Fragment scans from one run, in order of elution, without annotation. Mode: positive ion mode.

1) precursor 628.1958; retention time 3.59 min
peaks = [(207.0317, 0.09), (223.0626, 0.20), (266.9977, 0.28), (281.0477, 0.20), (297.0796, 0.07), (341.0152, 0.19), (355.0696, 0.74), (371.1007, 1.00), (415.2574, 0.08), (429.0829, 0.16), (445.1172, 0.26), (568.1649, 0.06), (593.1570, 0.07), (628.1871, 0.36)]

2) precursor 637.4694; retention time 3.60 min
peaks = [(89.0602, 0.04), (133.0873, 0.04), (177.1147, 0.03), (195.0339, 0.06), (256.2991, 0.03), (265.1572, 0.03), (341.3381, 0.04), (377.7989, 0.02), (385.3710, 0.02), (502.8047, 0.04), (513.2532, 0.03), (581.2263, 0.03), (628.9508, 0.13), (637.4684, 1.00)]

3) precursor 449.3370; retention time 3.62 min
peaks = [(59.0629, 1.00), (100.1119, 0.04), (116.9670, 0.07), (195.0354, 0.19), (244.8283, 0.03), (254.9984, 0.08), (321.2172, 0.03), (350.0982, 0.04), (390.2428, 0.04), (408.2831, 0.03), (431.0114, 0.06), (431.0286, 0.09), (431.3852, 0.06), (449.3373, 0.97)]

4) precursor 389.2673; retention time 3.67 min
peaks = [(116.9684, 0.30), (134.9787, 0.04), (149.0235, 0.05), (195.0362, 1.00), (371.0540, 0.21)]

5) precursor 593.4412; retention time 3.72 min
peaks = [(89.0610, 0.05), (133.0862, 0.08), (177.1186, 0.05), (195.0363, 0.21), (217.0171, 0.11), (221.1540, 0.05), (284.2945, 0.25), (309.1930, 0.03), (399.2465, 0.38), (473.1866, 0.03), (496.3947, 0.03), (533.2463, 0.33), (584.9286, 0.11), (593.4419, 1.00)]

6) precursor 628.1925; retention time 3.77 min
peaks = [(207.0326, 0.13), (223.0638, 0.22), (266.9970, 0.21), (281.0524, 0.18), (285.0055, 0.06), (297.0808, 0.09), (341.0148, 0.14), (355.0673, 0.95), (371.1019, 1.00), (429.0887, 0.26), (445.1240, 0.16), (566.2171, 0.09), (593.1608, 0.11), (628.1973, 0.56)]

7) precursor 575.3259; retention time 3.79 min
peaks = [(195.0343, 0.12), (217.0177, 1.00), (384.3257, 0.11), (513.1766, 0.10), (515.1415, 0.10), (515.2793, 0.10), (517.3558, 0.06), (575.3216, 0.71)]

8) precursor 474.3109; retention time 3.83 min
peaks = [(289.0984, 0.07), (345.1607, 0.20), (401.2219, 0.90), (401.3420, 0.04), (457.2860, 1.00), (474.3135, 0.07)]

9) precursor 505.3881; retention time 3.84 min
peaks = [(59.0632, 0.07), (89.0588, 0.07), (133.0835, 0.09), (177.1143, 0.07), (195.0340, 0.17), (196.0355, 0.10), (362.2248, 0.07), (370.7348, 0.03), (445.2486, 0.07), (488.3463, 0.06), (488.3806, 0.08), (496.8729, 0.44), (503.2963, 0.05), (505.3875, 1.00)]

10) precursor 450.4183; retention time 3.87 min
peaks = [(59.0634, 0.15), (89.0615, 0.06), (100.1113, 0.05), (116.9664, 0.09), (133.0869, 0.09), (151.0966, 0.22), (195.0355, 0.61), (256.3003, 0.18), (329.3055, 0.06), (341.0605, 0.10), (347.3142, 1.00), (432.0253, 0.05), (433.3884, 0.33), (450.4124, 0.32)]

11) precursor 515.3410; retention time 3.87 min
peaks = [(59.0632, 0.16), (100.1128, 0.01), (116.9622, 0.01), (195.0344, 0.07), (237.0781, 0.05), (237.0925, 0.01), (321.2317, 0.03), (394.9721, 0.04), (498.3734, 0.02), (515.3355, 1.00)]

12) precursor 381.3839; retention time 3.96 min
peaks = [(154.9317, 0.03), (172.9446, 0.16), (195.0389, 0.12), (200.9769, 0.06), (239.0008, 0.12), (260.9573, 0.18), (261.0400, 0.03), (321.0023, 0.09), (321.2112, 0.25), (336.3188, 0.10), (336.3421, 0.08), (339.2163, 0.10), (363.3083, 0.13), (381.3849, 1.00)]

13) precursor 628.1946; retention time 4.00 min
peaks = [(207.0313, 0.05), (223.0634, 0.23), (241.0744, 0.03), (266.9977, 0.18), (281.0501, 0.18), (297.0827, 0.08), (341.0173, 0.16), (355.0693, 0.88), (371.1001, 1.00), (429.0870, 0.15), (445.1174, 0.28), (593.1551, 0.06), (611.1647, 0.04), (628.1924, 0.49)]

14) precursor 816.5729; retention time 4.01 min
peaks = [(184.0727, 0.48), (339.2868, 0.06), (341.3074, 0.09), (462.2977, 0.13), (517.3863, 0.08), (639.4947, 0.37), (657.5044, 0.38), (675.5184, 0.20), (702.4612, 0.05), (737.4743, 0.07), (755.4883, 0.05), (780.5170, 0.25), (798.5388, 1.00), (799.6114, 0.21)]

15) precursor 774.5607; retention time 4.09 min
peaks = [(184.0725, 0.18), (339.2930, 0.01), (597.4888, 0.01), (615.4930, 0.05), (633.4955, 0.02), (738.5063, 0.01), (756.5521, 0.30), (772.0536, 0.01), (774.5557, 1.00)]

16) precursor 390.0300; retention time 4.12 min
peaks = [(116.9685, 0.43), (117.9714, 0.35), (147.0702, 0.08), (149.0222, 0.05), (153.0047, 0.09), (195.0365, 0.99), (196.0394, 1.00), (281.2884, 0.19), (311.2943, 0.26), (329.9787, 0.13), (355.3063, 0.30), (372.0604, 0.85), (373.3021, 0.04), (373.3258, 0.51)]

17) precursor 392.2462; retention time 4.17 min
peaks = [(57.0731, 0.03), (71.0879, 0.05), (113.1340, 0.03), (121.0292, 0.03), (149.0240, 1.00), (150.0271, 0.64), (167.0349, 0.14), (168.0381, 0.08), (262.1535, 0.02), (279.1606, 0.04), (280.1641, 0.07)]

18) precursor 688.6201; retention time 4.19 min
peaks = [(298.3467, 1.00), (391.2811, 0.03), (688.6251, 0.38)]

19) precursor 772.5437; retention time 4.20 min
peaks = [(184.0732, 0.18), (293.2121, 0.01), (414.2723, 0.01), (613.4830, 0.04), (631.4957, 0.06), (736.4734, 0.01), (754.5348, 0.31), (770.0789, 0.01), (772.5437, 1.00)]

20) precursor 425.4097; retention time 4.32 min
peaks = [(59.0645, 0.07), (88.0792, 0.06), (149.0302, 0.09), (170.1536, 0.06), (198.1916, 0.19), (225.2369, 0.15), (226.2147, 0.37), (226.2286, 0.09), (243.2486, 0.07), (254.2486, 0.19), (271.2714, 0.11), (281.2906, 0.13), (326.3438, 0.28), (425.4066, 1.00)]

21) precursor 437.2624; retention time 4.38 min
peaks = [(59.0629, 0.15), (100.1132, 0.02), (149.0232, 0.07), (150.0273, 0.03), (195.0350, 0.04), (256.9647, 0.15), (316.9867, 0.03), (338.3432, 0.08), (377.0642, 0.02), (377.2731, 1.00), (378.2764, 0.05), (392.2874, 0.07), (395.2804, 0.13), (437.2682, 0.31)]

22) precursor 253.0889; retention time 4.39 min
peaks = [(59.0628, 0.44), (88.9385, 0.03), (114.9535, 0.02), (116.9682, 0.72), (134.9779, 0.06), (152.9896, 0.03), (195.0358, 1.00), (253.0889, 0.09)]

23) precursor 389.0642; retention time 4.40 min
peaks = [(116.9679, 0.33), (134.9781, 0.05), (195.0358, 1.00), (371.0535, 0.17), (389.0651, 0.06)]

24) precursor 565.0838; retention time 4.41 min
peaks = [(116.9682, 0.03), (195.0353, 0.24), (252.9546, 0.02), (268.9453, 0.02), (310.9959, 0.05), (329.0094, 0.10), (353.0426, 0.03), (371.0529, 1.00), (565.0754, 0.12)]

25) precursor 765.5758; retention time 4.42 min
peaks = [(184.0738, 0.12), (195.0391, 0.01), (427.0127, 0.11), (427.2896, 0.02), (445.0213, 0.02), (571.3112, 0.02), (580.5324, 0.03), (688.4933, 0.07), (705.2590, 0.01), (747.5665, 0.06), (765.5693, 1.00)]

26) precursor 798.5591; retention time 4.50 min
peaks = [(184.0730, 0.12), (299.2606, 0.01), (311.2512, 0.01), (339.2921, 0.01), (385.2747, 0.02), (521.4573, 0.03), (615.4886, 0.01), (639.4956, 0.08), (657.5170, 0.03), (780.5500, 0.38), (781.4595, 0.01), (781.4949, 0.02), (798.5514, 1.00)]

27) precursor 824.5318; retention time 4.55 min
peaks = [(184.0737, 0.11), (427.0119, 0.17), (445.0167, 0.03), (487.0303, 0.09), (547.4694, 1.00), (665.5034, 0.03), (764.3412, 0.09), (806.5692, 0.43), (807.5023, 0.12)]

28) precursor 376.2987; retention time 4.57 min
peaks = [(57.0769, 0.19), (59.0607, 0.02), (100.1105, 0.13), (116.9718, 0.07), (163.1511, 0.04), (256.9668, 1.00), (267.2759, 0.08), (274.9884, 0.16), (341.2652, 0.17), (341.2831, 0.23), (341.3151, 0.35), (359.3114, 0.24), (374.2684, 0.49)]

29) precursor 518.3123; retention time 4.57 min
peaks = [(100.1118, 0.07), (180.9772, 0.15), (181.1678, 0.04), (360.3257, 1.00), (458.2942, 0.05), (518.3123, 0.85)]

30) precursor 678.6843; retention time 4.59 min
peaks = [(304.3090, 0.06), (305.3102, 0.04), (321.3169, 0.04), (322.3183, 0.12), (323.3221, 0.12), (324.3234, 0.04), (338.3422, 0.36), (339.3445, 1.00), (340.3480, 0.98), (341.0928, 0.09), (341.3523, 0.38), (678.6813, 0.96)]

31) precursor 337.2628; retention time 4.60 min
peaks = [(57.0722, 0.14), (59.0638, 0.98), (95.0860, 0.14), (157.0147, 0.12), (195.0336, 0.53), (195.0419, 0.26), (201.0493, 1.00), (216.9684, 0.83), (238.0876, 0.87), (277.0186, 0.63), (279.0953, 0.47), (319.2996, 0.50)]

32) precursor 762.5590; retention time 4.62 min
peaks = [(88.0774, 0.03), (184.0740, 0.17), (311.2575, 0.34), (337.2732, 0.31), (425.3387, 0.05), (425.4101, 0.12), (573.5013, 0.03), (603.4901, 0.03), (621.4823, 0.02), (621.4997, 0.03), (727.4893, 0.02), (744.5491, 0.10), (745.4957, 0.12), (762.5579, 1.00)]

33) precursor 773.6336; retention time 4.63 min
peaks = [(184.0739, 0.33), (185.0770, 0.05), (376.2913, 0.13), (419.3121, 0.04), (436.3099, 1.00), (454.3250, 0.02), (614.4891, 0.02), (755.5435, 0.19), (773.6403, 0.51)]

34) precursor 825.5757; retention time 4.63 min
peaks = [(184.0739, 0.15), (325.2747, 0.04), (361.2757, 0.05), (385.2679, 0.04), (386.2808, 0.04), (427.0089, 0.12), (428.0123, 0.04), (488.0300, 0.04), (547.4723, 0.07), (548.4758, 0.31), (765.3433, 0.09), (807.5693, 0.45), (808.5005, 0.05), (825.5808, 1.00)]

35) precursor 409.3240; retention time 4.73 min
peaks = [(57.0766, 0.01), (71.0918, 0.01), (149.0227, 0.15), (150.0262, 0.09), (167.0350, 0.01), (168.0427, 0.04), (195.0381, 0.03), (215.1162, 0.03), (307.9911, 0.03), (392.2887, 0.12), (392.3140, 0.01), (409.3299, 1.00)]

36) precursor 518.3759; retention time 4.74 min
peaks = [(100.1147, 0.03), (249.0638, 0.06), (305.1283, 0.21), (361.1881, 0.74), (417.2546, 0.44), (473.3149, 1.00), (518.3718, 0.75)]

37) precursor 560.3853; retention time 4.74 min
peaks = [(88.0768, 0.12), (195.0348, 0.01), (249.0675, 0.02), (305.1272, 0.06), (313.2717, 0.03), (361.1908, 0.22), (417.2562, 0.16), (473.3169, 0.44), (525.4045, 0.02), (558.5836, 0.02), (560.3846, 1.00)]

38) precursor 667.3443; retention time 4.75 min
peaks = [(116.9675, 0.08), (195.0356, 1.00), (621.3043, 0.03), (622.3113, 0.13), (667.3478, 0.90)]

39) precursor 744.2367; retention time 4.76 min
peaks = [(59.0631, 0.17), (184.0733, 0.18), (339.2818, 0.03), (429.0897, 0.04), (489.0417, 0.03), (585.4666, 0.04), (585.4879, 0.07), (585.5059, 0.04), (601.4982, 0.03), (603.4988, 0.03), (603.5452, 0.06), (619.0736, 0.03), (726.5066, 0.26), (744.2388, 1.00)]

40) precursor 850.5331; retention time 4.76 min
peaks = [(184.0720, 0.07), (573.4857, 1.00), (832.5805, 0.17), (833.5134, 0.10), (850.5328, 0.16)]

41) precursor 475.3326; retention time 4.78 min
peaks = [(195.0340, 0.08), (250.0670, 0.07), (251.0728, 0.06), (306.1306, 0.17), (307.1324, 0.06), (307.1453, 0.08), (362.1983, 0.25), (363.1956, 0.34), (376.2606, 0.21), (418.2562, 0.14), (419.2469, 0.06), (419.2649, 0.29), (441.9890, 0.06), (475.3268, 1.00)]

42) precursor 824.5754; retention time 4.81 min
peaks = [(184.0722, 0.13), (325.2729, 0.22), (385.2739, 0.14), (547.4739, 0.06), (635.4968, 0.01), (641.5084, 0.05), (665.4958, 0.01), (765.5020, 0.04), (771.4686, 0.01), (789.5074, 0.02), (806.5651, 0.46), (807.5137, 0.06), (821.9281, 0.01), (824.5753, 1.00)]

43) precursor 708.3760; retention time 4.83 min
peaks = [(70.0665, 0.01), (88.0770, 0.11), (184.0699, 0.02), (284.3340, 0.02), (357.0630, 0.01), (358.0764, 0.02), (359.0605, 0.01), (360.0682, 0.02), (373.0995, 0.04), (450.1129, 0.03), (621.3042, 0.14), (621.3477, 0.01), (645.2872, 0.02), (708.3746, 1.00)]

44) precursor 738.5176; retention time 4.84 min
peaks = [(184.0745, 0.09), (284.3329, 0.07), (285.2433, 0.60), (311.2589, 0.92), (313.2740, 1.00), (339.2895, 0.66), (544.3589, 0.07), (548.4696, 0.05), (549.4799, 0.36), (597.4833, 0.15), (685.4767, 0.04), (703.4789, 0.15), (721.4991, 0.62), (738.5205, 0.98)]

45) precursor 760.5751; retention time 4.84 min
peaks = [(184.0727, 0.19), (339.2899, 0.01), (341.3026, 0.01), (571.4717, 0.01), (574.4963, 0.01), (575.4836, 0.01), (583.4746, 0.01), (601.5134, 0.18), (619.4890, 0.01), (619.5320, 0.01), (742.5390, 0.22), (760.5721, 1.00)]

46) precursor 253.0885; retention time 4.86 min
peaks = [(59.0628, 0.47), (88.9374, 0.03), (114.9517, 0.04), (116.9680, 0.80), (134.9784, 0.06), (152.9871, 0.03), (195.0360, 1.00), (253.0899, 0.12)]

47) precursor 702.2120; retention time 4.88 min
peaks = [(184.0723, 0.10), (223.0651, 0.18), (267.0001, 0.15), (281.0486, 0.22), (284.3285, 0.22), (297.0815, 0.11), (341.0179, 0.33), (355.0696, 0.69), (371.1013, 0.59), (429.0875, 0.44), (445.1167, 0.44), (503.0981, 0.06), (667.1725, 0.13), (702.2111, 1.00)]

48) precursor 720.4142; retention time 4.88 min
peaks = [(100.1137, 0.10), (184.0739, 0.37), (185.0757, 0.04), (185.0857, 0.02), (195.0367, 0.01), (284.3323, 0.11), (535.4670, 0.15), (548.4714, 0.02), (591.4974, 0.01), (621.2936, 0.06), (621.3223, 0.04), (678.4630, 0.02), (702.5666, 0.02), (720.4078, 1.00)]

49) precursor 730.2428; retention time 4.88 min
peaks = [(184.0719, 0.37), (195.0362, 0.05), (284.3342, 0.09), (589.4858, 0.28), (730.2453, 1.00)]

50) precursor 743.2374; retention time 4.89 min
peaks = [(59.0626, 0.12), (284.3320, 0.07), (285.3352, 0.03), (313.2688, 0.04), (583.4653, 0.03), (584.4741, 0.09), (584.4993, 0.04), (602.4789, 0.15), (683.5155, 0.11), (725.4922, 0.29), (743.2368, 1.00)]

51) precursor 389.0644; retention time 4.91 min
peaks = [(116.9678, 0.29), (134.9779, 0.04), (152.9873, 0.02), (195.0358, 1.00), (371.0529, 0.21), (389.0658, 0.07)]

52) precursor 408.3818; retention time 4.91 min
peaks = [(71.0871, 0.07), (113.1329, 0.09), (149.0229, 1.00), (167.0331, 0.17), (184.0802, 0.04), (195.0357, 0.03), (195.1228, 0.09), (223.0668, 0.03), (261.1468, 0.05), (279.1546, 0.03), (309.0347, 0.08), (376.3542, 0.04), (391.2828, 0.45), (408.3805, 0.24)]

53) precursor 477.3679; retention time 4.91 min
peaks = [(59.0628, 1.00), (133.0831, 0.02), (195.0340, 0.26), (195.0551, 0.07), (285.3394, 0.21), (291.1111, 0.33), (292.1113, 0.09), (404.2335, 0.04), (444.2765, 0.15), (460.3040, 0.45)]

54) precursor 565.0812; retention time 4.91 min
peaks = [(116.9677, 0.03), (195.0338, 0.28), (268.9521, 0.06), (295.0017, 0.03), (310.9985, 0.05), (329.0073, 0.15), (353.0443, 0.04), (371.0520, 1.00), (565.0739, 0.07)]

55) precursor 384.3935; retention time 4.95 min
peaks = [(59.0625, 0.40), (69.0719, 0.05), (100.1109, 0.04), (103.0751, 0.10), (221.0871, 0.08), (288.9370, 0.06), (298.3156, 0.05), (326.3461, 0.09), (336.3605, 0.14), (348.3604, 0.07), (349.3445, 0.10), (366.3719, 1.00), (366.4149, 0.05), (367.3604, 0.04)]

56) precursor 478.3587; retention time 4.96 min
peaks = [(116.9680, 0.16), (134.9785, 0.03), (195.0359, 1.00), (284.3308, 0.39), (478.3601, 0.19)]

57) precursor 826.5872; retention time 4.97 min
peaks = [(184.0726, 0.07), (549.4850, 1.00), (641.5167, 0.03), (808.5776, 0.23), (809.5176, 0.12), (826.5805, 0.62)]

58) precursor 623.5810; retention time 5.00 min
peaks = [(59.0623, 0.11), (195.0343, 0.04), (210.1818, 0.02), (284.3299, 0.14), (285.3322, 0.10), (286.2481, 0.17), (286.3364, 0.03), (298.3453, 0.02), (339.2895, 0.02), (429.3155, 0.03), (528.2207, 0.02), (547.5187, 0.17), (565.4365, 0.02), (623.5804, 1.00)]

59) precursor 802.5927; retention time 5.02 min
peaks = [(184.0733, 0.20), (784.5825, 0.45), (802.5926, 1.00)]

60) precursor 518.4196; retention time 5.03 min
peaks = [(100.1121, 0.63), (195.0422, 0.03), (235.0583, 0.05), (284.3230, 0.13), (285.3358, 0.04), (324.3723, 0.06), (445.2850, 0.05), (501.3390, 0.07), (518.4239, 1.00)]

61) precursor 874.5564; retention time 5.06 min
peaks = [(184.0742, 0.07), (375.2874, 0.87), (382.1640, 0.04), (385.2728, 0.80), (518.1583, 0.24), (775.5771, 0.07), (816.5481, 0.10), (816.5824, 0.06), (821.5076, 0.07), (839.5215, 0.13), (856.5638, 0.06), (857.5126, 0.18), (857.5482, 0.15), (874.5662, 1.00)]

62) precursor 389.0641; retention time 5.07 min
peaks = [(116.9684, 0.29), (134.9788, 0.05), (152.9880, 0.02), (195.0361, 1.00), (371.0553, 0.19), (389.0655, 0.06)]

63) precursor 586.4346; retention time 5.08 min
peaks = [(100.1124, 0.13), (116.9663, 0.02), (195.0345, 0.14), (196.0406, 0.06), (313.2762, 0.03), (319.1404, 0.06), (367.3259, 0.01), (375.2050, 0.18), (431.2709, 0.15), (456.3716, 0.07), (487.3343, 0.32), (569.3912, 0.03), (584.5652, 0.02), (586.4338, 1.00)]

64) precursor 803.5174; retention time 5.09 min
peaks = [(184.0720, 0.37), (185.0753, 0.05), (311.2551, 0.04), (312.2703, 0.03), (339.2907, 0.18), (385.2709, 0.08), (549.4786, 0.04), (644.5229, 0.03), (785.4929, 0.03), (785.5846, 1.00)]

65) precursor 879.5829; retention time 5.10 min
peaks = [(59.0632, 0.02), (286.9851, 0.03), (340.2976, 0.02), (538.4515, 0.02), (599.4999, 0.02), (600.5087, 0.06), (601.4938, 0.02), (602.5099, 0.13), (611.4626, 0.02), (821.5352, 0.02), (844.5642, 0.03), (862.5392, 0.08), (862.5769, 0.02), (879.5749, 1.00)]

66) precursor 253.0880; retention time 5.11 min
peaks = [(59.0630, 0.41), (88.9377, 0.03), (114.9536, 0.02), (116.9686, 0.74), (134.9788, 0.06), (152.9894, 0.03), (195.0365, 1.00), (253.0893, 0.10)]

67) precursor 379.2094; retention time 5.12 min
peaks = [(113.1354, 0.09), (116.9709, 0.28), (149.0257, 0.34), (195.0395, 0.18), (202.0470, 0.12), (214.9517, 0.90), (217.0165, 0.70), (258.9639, 0.39), (279.0964, 0.48), (280.0962, 1.00), (318.9829, 0.10), (319.2880, 0.20), (362.2993, 0.64), (379.2051, 0.50)]

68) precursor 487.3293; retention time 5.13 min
peaks = [(59.0723, 0.02), (146.8745, 0.03), (263.0858, 0.18), (319.1426, 0.16), (319.1590, 0.14), (324.9097, 0.04), (375.2080, 1.00), (426.9995, 0.12), (427.0254, 0.21), (431.2753, 0.46), (431.3109, 0.03), (445.0199, 0.16)]

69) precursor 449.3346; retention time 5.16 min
peaks = [(59.0629, 1.00), (100.1133, 0.12), (116.9678, 0.69), (195.0373, 0.43), (196.0424, 0.10), (255.0053, 0.74), (262.8304, 0.15), (330.9247, 0.17), (346.9279, 0.33), (359.1923, 0.13), (372.9852, 0.30), (388.9549, 0.09), (431.0091, 0.24), (432.3873, 0.20)]

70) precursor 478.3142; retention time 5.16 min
peaks = [(100.1142, 0.04), (116.9687, 0.15), (134.9768, 0.04), (195.0357, 1.00), (284.3301, 0.40), (478.3180, 0.05)]

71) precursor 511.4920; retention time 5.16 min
peaks = [(59.0623, 0.22), (185.0825, 0.06), (195.0381, 0.07), (217.0149, 0.04), (284.3379, 0.02), (317.3265, 0.03), (493.5301, 0.02), (511.4944, 1.00)]

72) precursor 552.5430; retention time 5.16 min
peaks = [(100.1114, 0.05), (197.1989, 0.07), (198.1853, 0.17), (215.2082, 0.05), (225.2283, 0.04), (254.2449, 0.16), (281.2911, 0.09), (282.2816, 0.21), (284.3380, 0.07), (299.3009, 0.06), (355.0622, 0.03), (358.3600, 0.10), (453.4428, 1.00), (552.5447, 0.65)]

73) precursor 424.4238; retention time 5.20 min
peaks = [(59.0627, 0.39), (59.0778, 0.10), (89.0603, 0.19), (133.0831, 0.22), (149.0211, 0.24), (149.0293, 0.25), (195.0375, 0.13), (196.0406, 0.13), (239.1458, 1.00), (284.3286, 0.10), (292.1590, 0.11), (364.1893, 0.47), (407.3321, 0.31), (407.3473, 0.69)]

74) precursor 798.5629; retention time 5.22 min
peaks = [(184.0728, 0.20), (339.2936, 0.01), (496.3395, 0.02), (615.4872, 0.02), (638.4539, 0.01), (657.5015, 0.01), (739.4554, 0.01), (739.4988, 0.01), (740.5189, 0.01), (780.5484, 0.35), (795.9941, 0.01), (796.0192, 0.01), (798.5582, 1.00)]

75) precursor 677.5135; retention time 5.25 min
peaks = [(125.0004, 0.03), (184.0733, 1.00), (185.0761, 0.35), (186.0776, 0.15), (659.5364, 0.04)]

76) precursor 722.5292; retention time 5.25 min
peaks = [(86.0969, 0.01), (124.9985, 0.01), (184.0732, 0.21), (185.0749, 0.01), (537.4893, 0.22), (539.4296, 0.01), (550.4885, 0.07), (550.5171, 0.01), (663.3908, 0.02), (722.5250, 1.00)]

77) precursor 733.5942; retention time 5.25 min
peaks = [(184.0727, 0.36), (675.5406, 1.00)]

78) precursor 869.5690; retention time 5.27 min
peaks = [(184.0729, 0.23), (505.2313, 0.02), (675.5425, 1.00), (869.5620, 0.24)]

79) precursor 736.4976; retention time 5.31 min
peaks = [(184.0730, 0.21), (549.4834, 0.07), (550.4924, 0.10), (551.4928, 0.41), (678.5056, 1.00)]

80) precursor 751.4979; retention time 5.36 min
peaks = [(146.9805, 0.04), (184.0733, 0.79), (185.0769, 0.14), (496.3378, 0.09), (497.3434, 0.13), (546.4568, 0.06), (567.4327, 0.06), (568.4398, 0.34), (691.4297, 0.03), (692.4321, 0.36), (734.4982, 0.03), (749.1473, 0.03), (751.4994, 1.00)]

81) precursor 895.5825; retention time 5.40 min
peaks = [(184.0728, 0.19), (701.5542, 1.00), (895.5744, 0.23)]

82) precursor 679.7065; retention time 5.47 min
peaks = [(124.9990, 0.03), (184.0736, 1.00), (185.0758, 0.23), (186.0781, 0.03), (340.3570, 0.08), (550.4893, 0.31)]

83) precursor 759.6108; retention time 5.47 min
peaks = [(184.0723, 0.38), (600.4977, 0.02), (600.5276, 0.02), (618.4606, 0.04), (618.5079, 0.10), (618.5307, 0.03), (640.4491, 0.02), (640.4722, 0.04), (699.4241, 0.04), (699.5350, 0.25), (701.5538, 1.00), (741.5278, 0.05), (759.6049, 0.12)]

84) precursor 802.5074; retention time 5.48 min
peaks = [(184.0733, 1.00), (450.3013, 0.04), (463.3705, 0.03), (521.4505, 0.03), (613.5131, 0.07), (619.4667, 0.04), (643.5070, 0.03), (643.5316, 0.03), (661.5396, 0.04), (742.4567, 0.04), (742.4825, 0.04), (743.4219, 0.03), (784.5813, 0.57), (800.4976, 0.03)]

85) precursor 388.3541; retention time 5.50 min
peaks = [(100.1101, 0.09), (129.0532, 0.11), (133.0857, 0.05), (195.0351, 0.08), (241.1786, 0.04), (259.1907, 0.05), (358.2606, 0.28), (358.7567, 0.05), (370.0565, 0.03), (371.2319, 0.23), (371.2991, 0.03), (371.3161, 0.10), (371.3332, 0.03), (388.3545, 1.00)]

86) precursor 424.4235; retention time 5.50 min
peaks = [(59.0621, 1.00), (149.0248, 0.04), (239.1474, 0.06), (322.3097, 0.04), (364.2545, 0.04), (406.3984, 0.06), (406.4370, 0.04), (407.3423, 0.11), (424.4272, 0.47)]

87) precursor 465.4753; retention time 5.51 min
peaks = [(100.1134, 0.46), (165.0897, 0.09), (166.0939, 0.05), (192.1135, 0.04), (195.0346, 0.06), (236.2357, 0.05), (270.3148, 0.22), (271.3177, 0.66), (405.3108, 0.09), (429.3798, 0.05), (430.3752, 1.00), (448.3510, 0.10), (448.4276, 0.04), (465.4768, 0.30)]

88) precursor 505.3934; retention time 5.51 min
peaks = [(59.0622, 0.70), (195.0417, 0.19), (505.4005, 1.00)]

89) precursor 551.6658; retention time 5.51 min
peaks = [(59.0637, 0.44), (97.0929, 0.09), (165.1614, 0.16), (184.0710, 0.17), (282.2831, 0.23), (313.2615, 0.11), (339.3810, 0.43), (357.3961, 0.88), (413.3222, 0.19), (431.3177, 0.93), (469.3283, 0.37), (491.3617, 0.27), (549.7318, 0.07), (551.6671, 1.00)]

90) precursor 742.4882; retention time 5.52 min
peaks = [(162.9563, 0.07), (184.0730, 1.00), (395.3125, 0.18), (559.4285, 0.04), (595.4825, 0.05), (599.4942, 0.20), (601.4861, 0.67), (683.4030, 0.53), (683.4775, 0.05), (684.4621, 0.06), (699.4425, 0.06), (724.5303, 0.06)]

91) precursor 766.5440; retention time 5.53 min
peaks = [(184.0726, 0.16), (311.2588, 0.02), (313.2729, 0.26), (339.2881, 0.31), (341.3023, 0.03), (576.5026, 0.02), (577.5092, 0.07), (623.4984, 0.03), (625.5189, 0.09), (708.5380, 0.03), (713.5134, 0.03), (731.5245, 0.06), (749.5333, 0.13), (766.5331, 1.00)]

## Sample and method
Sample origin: Homo sapiens
Method: positive mode QTOF
Material: cultured liver cells
Strain: HepG2
Data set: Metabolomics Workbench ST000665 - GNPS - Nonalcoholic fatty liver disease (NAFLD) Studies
